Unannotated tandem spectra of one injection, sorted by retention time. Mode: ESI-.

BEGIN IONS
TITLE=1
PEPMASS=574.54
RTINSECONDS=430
126.90 100
END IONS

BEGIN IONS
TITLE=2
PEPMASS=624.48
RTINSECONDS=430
126.90 100
250.76 16
END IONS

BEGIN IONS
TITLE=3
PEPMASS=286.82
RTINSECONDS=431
239.20 100
241.22 82
END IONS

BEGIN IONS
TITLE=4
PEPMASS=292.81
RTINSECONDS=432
220.14 38
221.16 100
END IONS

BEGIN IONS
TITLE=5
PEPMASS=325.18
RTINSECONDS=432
325.18 100
END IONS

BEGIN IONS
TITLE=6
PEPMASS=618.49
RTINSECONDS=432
126.90 85
190.88 100
192.88 81
250.75 74
252.75 54
END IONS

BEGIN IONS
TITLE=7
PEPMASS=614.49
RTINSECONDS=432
116.93 37
126.90 100
END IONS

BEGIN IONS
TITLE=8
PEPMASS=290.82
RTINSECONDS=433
126.90 100
END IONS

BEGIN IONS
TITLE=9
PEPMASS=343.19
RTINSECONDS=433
343.19 100
END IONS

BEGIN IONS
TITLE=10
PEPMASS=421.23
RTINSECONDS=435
126.90 45
421.22 100
END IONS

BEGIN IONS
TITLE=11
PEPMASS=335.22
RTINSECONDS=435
209.16 100
335.22 32
335.22 33
END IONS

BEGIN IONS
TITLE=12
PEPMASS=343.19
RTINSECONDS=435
242.18 10
343.19 100
END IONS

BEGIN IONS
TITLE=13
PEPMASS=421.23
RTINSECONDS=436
126.91 100
421.23 42
END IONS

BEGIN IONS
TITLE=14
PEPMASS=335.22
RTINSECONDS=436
188.94 44
209.15 100
235.13 44
335.22 40
END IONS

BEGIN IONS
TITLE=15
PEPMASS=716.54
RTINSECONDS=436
126.90 100
190.88 15
216.83 24
268.91 11
476.81 7
END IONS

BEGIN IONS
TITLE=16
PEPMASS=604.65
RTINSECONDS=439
126.91 100
220.91 29
END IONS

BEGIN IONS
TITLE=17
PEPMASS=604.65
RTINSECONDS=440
126.90 100
END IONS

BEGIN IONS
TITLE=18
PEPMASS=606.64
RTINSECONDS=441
116.93 100
126.90 40
312.97 35
END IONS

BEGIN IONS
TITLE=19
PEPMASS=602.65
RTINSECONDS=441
126.90 100
END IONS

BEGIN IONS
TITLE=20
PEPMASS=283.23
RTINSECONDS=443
251.20 54
283.22 100
END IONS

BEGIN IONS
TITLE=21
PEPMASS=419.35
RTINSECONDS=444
126.90 100
362.31 32
END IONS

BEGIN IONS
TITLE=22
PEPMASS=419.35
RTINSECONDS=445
126.90 100
END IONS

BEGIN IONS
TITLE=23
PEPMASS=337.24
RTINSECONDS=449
101.10 100
127.08 37
209.15 47
END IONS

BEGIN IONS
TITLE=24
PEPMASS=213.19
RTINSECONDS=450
213.18 100
END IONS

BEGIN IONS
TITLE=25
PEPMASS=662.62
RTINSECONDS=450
126.91 100
248.76 22
250.75 75
252.75 90
302.95 33
304.95 66
END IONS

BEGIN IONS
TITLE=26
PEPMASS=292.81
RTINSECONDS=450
221.15 100
END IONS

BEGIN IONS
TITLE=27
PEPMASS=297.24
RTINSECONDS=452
296.99 21
297.24 100
END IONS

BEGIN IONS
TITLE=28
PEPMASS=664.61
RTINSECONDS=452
126.91 100
170.84 15
240.75 14
250.75 47
252.75 72
304.95 26
328.92 13
392.81 23
422.86 16
423.86 23
END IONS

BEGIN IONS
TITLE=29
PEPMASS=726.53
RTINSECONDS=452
112.98 49
126.91 100
182.82 39
388.81 46
END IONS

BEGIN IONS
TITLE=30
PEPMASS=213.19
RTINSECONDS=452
170.84 100
213.19 77
END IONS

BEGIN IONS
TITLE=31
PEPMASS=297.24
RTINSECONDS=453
221.07 27
297.24 100
END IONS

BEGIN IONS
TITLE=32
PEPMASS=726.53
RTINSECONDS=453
116.93 65
126.90 100
END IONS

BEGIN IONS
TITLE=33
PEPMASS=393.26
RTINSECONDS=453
393.26 100
END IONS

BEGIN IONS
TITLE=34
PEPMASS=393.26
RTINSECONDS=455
393.26 100
END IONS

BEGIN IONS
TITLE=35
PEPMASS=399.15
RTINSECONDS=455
248.11 100
END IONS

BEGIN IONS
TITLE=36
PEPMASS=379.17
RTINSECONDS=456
153.13 100
END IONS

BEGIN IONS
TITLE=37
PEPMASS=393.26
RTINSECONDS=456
361.24 21
393.27 100
END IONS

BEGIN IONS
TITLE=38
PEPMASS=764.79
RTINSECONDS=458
126.90 100
END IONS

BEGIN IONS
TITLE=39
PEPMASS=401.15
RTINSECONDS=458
255.23 100
END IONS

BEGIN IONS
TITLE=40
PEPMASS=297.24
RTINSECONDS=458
237.22 9
297.24 100
END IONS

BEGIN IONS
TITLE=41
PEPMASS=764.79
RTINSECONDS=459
126.90 100
END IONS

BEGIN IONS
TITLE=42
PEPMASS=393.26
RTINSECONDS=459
393.26 100
END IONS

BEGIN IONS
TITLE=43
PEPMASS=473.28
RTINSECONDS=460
126.91 38
473.28 100
END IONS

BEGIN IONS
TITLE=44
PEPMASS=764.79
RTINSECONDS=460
126.90 100
END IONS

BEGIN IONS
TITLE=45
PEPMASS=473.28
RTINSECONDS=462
126.90 35
319.23 32
341.09 28
473.28 100
473.38 41
END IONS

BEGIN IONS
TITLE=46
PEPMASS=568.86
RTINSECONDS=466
126.91 100
END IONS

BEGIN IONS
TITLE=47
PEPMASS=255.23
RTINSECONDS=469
255.23 100
END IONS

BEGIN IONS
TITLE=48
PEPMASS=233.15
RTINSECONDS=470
233.16 100
END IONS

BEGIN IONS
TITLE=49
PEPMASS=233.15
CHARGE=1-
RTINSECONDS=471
154.95 2
233.16 100
END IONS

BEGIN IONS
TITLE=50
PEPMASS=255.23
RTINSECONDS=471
255.23 100
END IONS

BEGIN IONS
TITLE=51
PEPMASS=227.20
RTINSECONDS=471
112.99 31
227.20 100
END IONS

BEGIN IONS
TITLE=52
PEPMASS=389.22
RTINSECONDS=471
240.07 32
389.22 100
END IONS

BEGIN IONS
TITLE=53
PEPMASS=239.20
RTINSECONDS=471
239.20 100
END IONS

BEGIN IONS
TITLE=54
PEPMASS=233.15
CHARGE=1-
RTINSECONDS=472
233.16 100
END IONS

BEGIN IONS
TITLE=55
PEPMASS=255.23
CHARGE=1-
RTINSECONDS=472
211.20 6
255.23 100
END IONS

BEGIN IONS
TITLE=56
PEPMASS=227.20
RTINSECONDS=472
188.94 17
227.20 100
END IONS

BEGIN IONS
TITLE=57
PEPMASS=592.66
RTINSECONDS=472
126.91 100
END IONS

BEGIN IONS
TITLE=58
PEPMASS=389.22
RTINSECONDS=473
293.18 17
389.22 100
END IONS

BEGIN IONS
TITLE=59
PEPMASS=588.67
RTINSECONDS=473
126.90 100
END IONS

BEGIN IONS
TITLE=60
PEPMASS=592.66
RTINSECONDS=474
126.91 100
END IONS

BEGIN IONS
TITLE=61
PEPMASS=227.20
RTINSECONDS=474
112.98 15
227.20 100
END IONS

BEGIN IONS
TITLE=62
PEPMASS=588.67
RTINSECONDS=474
112.99 34
126.90 100
158.85 32
507.93 38
525.17 37
END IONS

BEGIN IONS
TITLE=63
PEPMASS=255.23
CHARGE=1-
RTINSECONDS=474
143.40 7
255.23 100
END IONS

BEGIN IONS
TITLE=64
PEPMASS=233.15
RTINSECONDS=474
233.15 100
END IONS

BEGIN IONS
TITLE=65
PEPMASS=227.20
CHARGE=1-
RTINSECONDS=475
127.94 2
227.17 2
227.20 100
END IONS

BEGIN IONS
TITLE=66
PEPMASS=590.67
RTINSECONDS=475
126.90 100
182.83 44
227.20 49
245.05 38
END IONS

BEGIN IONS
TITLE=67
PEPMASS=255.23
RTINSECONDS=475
255.23 100
END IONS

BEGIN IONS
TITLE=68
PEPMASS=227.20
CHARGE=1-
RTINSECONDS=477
209.19 2
227.20 100
END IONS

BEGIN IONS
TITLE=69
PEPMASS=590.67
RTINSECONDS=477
126.90 100
227.21 31
END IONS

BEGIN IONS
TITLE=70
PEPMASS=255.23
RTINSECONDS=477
255.23 100
END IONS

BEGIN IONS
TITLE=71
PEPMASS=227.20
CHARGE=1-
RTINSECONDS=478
209.19 2
227.20 100
END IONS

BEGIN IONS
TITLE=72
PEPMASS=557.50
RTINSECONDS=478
126.91 3
227.20 100
228.20 13
END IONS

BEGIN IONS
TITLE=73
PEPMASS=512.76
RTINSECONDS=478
126.91 100
228.85 40
429.25 47
END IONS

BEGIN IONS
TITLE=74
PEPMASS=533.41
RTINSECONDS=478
126.91 9
227.20 100
228.20 25
305.20 3
306.20 2
306.21 3
473.38 3
END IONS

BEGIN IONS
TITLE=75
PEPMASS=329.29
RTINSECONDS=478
329.29 100
329.31 13
END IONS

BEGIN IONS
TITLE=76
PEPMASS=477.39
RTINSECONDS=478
112.99 7
126.91 18
227.20 100
228.21 17
477.39 21
END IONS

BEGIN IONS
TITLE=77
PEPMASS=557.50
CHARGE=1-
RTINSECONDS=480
126.91 2
227.20 100
228.20 16
END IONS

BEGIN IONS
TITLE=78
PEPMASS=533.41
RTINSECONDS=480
126.90 9
201.86 3
227.20 100
228.21 19
229.21 2
474.38 3
END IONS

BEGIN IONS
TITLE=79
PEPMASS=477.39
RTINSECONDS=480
223.12 12
227.20 100
228.20 15
365.16 8
477.39 11
END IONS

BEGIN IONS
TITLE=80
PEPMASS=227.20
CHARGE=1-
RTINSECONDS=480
209.19 1
227.20 100
END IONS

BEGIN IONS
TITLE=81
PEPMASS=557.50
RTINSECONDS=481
126.90 3
227.20 100
228.20 14
END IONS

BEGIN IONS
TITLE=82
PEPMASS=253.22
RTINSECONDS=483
144.03 100
END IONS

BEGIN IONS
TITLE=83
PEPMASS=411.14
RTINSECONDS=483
126.91 100
234.99 5
END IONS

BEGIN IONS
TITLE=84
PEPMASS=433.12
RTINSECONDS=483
126.91 100
END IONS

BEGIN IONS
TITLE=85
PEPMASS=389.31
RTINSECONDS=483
227.20 100
228.20 9
263.83 6
329.29 6
389.22 6
END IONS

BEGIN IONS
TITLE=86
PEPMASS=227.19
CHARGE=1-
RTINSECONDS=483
209.19 2
210.19 1
227.20 100
END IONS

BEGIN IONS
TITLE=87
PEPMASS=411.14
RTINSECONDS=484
126.91 100
296.17 5
353.23 7
365.17 6
END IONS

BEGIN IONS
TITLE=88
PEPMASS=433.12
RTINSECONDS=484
111.71 51
126.91 100
433.32 51
END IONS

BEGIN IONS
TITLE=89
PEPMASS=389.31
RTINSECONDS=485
227.20 100
228.21 23
END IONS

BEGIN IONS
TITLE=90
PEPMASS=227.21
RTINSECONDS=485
176.95 1
188.94 1
209.19 1
227.18 1
227.20 100
END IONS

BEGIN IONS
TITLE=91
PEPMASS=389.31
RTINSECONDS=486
227.20 100
228.20 11
END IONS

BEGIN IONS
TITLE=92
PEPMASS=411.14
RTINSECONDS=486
126.90 100
233.19 8
353.23 7
391.26 9
END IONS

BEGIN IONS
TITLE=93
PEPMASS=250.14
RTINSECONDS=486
169.30 15
250.14 100
END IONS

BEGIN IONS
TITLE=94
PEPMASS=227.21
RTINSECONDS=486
209.19 1
227.20 100
END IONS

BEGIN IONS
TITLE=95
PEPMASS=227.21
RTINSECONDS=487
209.19 4
227.20 100
END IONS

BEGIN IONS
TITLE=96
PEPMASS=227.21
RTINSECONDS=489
209.19 1
227.20 100
END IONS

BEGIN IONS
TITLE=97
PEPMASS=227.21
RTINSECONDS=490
126.90 3
227.20 100
END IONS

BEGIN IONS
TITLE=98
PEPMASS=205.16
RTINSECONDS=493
189.13 3
205.16 100
END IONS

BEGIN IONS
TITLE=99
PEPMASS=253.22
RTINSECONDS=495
206.17 9
253.22 100
END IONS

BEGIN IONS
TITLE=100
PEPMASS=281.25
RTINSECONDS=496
281.25 100
END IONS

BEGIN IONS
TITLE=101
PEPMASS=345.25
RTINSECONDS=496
328.28 33
345.25 100
END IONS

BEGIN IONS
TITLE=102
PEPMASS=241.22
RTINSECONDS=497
241.22 100
END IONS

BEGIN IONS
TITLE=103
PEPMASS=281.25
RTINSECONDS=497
263.24 12
281.25 100
END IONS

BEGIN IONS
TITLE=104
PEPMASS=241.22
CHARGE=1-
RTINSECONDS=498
241.22 100
END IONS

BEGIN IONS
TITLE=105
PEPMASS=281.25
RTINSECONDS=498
281.25 100
END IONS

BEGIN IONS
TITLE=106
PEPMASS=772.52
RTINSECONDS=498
126.90 100
160.84 12
182.83 13
392.82 12
404.84 12
419.47 11
END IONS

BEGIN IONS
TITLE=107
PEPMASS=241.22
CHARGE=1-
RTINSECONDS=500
241.22 100
END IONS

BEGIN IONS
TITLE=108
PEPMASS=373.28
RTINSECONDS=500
227.17 20
231.14 14
325.28 21
345.25 18
373.28 100
END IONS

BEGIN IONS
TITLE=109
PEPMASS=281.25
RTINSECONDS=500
281.25 100
END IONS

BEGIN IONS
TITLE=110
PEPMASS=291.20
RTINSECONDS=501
116.93 28
236.92 40
291.19 100
END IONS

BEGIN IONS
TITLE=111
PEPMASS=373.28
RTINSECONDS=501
231.14 52
259.17 15
325.27 21
326.28 11
373.28 100
END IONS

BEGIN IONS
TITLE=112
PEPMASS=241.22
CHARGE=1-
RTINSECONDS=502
126.90 3
241.22 100
END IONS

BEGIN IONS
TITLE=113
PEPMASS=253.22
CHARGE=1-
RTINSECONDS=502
253.18 5
253.22 100
END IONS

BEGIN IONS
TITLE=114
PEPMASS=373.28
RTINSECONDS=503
231.14 23
325.27 23
327.20 10
373.28 100
END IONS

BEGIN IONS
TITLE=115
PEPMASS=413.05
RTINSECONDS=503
365.25 100
END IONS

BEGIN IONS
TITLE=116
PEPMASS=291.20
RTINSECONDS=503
291.20 100
END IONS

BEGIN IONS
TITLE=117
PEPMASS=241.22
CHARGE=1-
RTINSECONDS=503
241.22 100
END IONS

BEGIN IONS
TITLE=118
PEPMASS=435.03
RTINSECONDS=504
125.09 70
433.34 100
END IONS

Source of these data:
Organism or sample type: Asparagopsis taxiformis
Mass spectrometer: Bruker timsTOF
Study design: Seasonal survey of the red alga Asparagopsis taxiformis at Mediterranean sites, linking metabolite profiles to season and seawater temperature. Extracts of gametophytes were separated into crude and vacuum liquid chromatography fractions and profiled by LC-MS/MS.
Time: Fall
Sampling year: 2021
Material: gametophyte thalli
Sample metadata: month: 10; chromatography: Reversed phase; Phenomenex Kinetex C18 (50 x 2.1mm,1.7um)
Project: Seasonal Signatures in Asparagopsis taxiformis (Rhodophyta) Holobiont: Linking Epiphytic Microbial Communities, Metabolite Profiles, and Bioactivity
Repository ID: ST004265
